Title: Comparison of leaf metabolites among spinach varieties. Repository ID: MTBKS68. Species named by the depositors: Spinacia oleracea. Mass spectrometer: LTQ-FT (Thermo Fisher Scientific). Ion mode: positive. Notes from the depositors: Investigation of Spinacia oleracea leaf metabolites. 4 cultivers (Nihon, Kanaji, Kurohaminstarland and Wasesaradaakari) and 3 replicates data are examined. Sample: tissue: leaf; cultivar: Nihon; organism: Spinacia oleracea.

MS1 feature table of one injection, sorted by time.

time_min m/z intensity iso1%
1.72 117.590 5.2e3 -
1.75 1361.763 8.5e3 -
1.75 381.031 5.1e3 -
1.82 309.998 2.8e4 -
1.82 188.020 1.3e4 -
1.85 379.030 3.9e3 -
1.88 579.271 8.1e3 -
1.91 188.020 1.3e4 -
1.91 304.637 7.3e3 -
1.97 547.935 1.5e4 -
2.00 539.632 7.9e3 -
2.05 812.921 6.3e3 -
2.05 377.032 5.7e3 -
2.08 811.939 6.7e3 -
2.08 377.036 5.1e3 -
2.08 541.269 4.6e3 -
2.11 540.599 9.1e3 -
2.14 405.701 5.8e3 -
2.17 540.951 5.1e4 -
2.17 189.018 1.7e4 -
2.17 405.215 5.1e3 -
2.20 304.637 1.0e4 -
2.23 394.308 9.1e3 -
2.27 405.210 1.8e4 -
2.27 359.752 1.4e4 -
2.27 1125.686 1.1e4 -
2.27 641.271 9.6e3 -
2.27 611.215 4.2e3 -
2.27 553.212 3.4e3 -
2.30 1080.554 8.4e3 -
2.33 540.934 9.5e3 -
2.33 579.270 7.9e3 -
2.33 269.812 6.8e3 -
2.33 381.028 3.8e3 -
2.36 1361.266 1.1e4 -
2.36 562.838 7.8e3 -
2.36 611.300 6.7e3 -
2.36 405.466 5.7e3 -
2.39 751.070 1.1e4 -
2.39 811.901 6.1e3 -
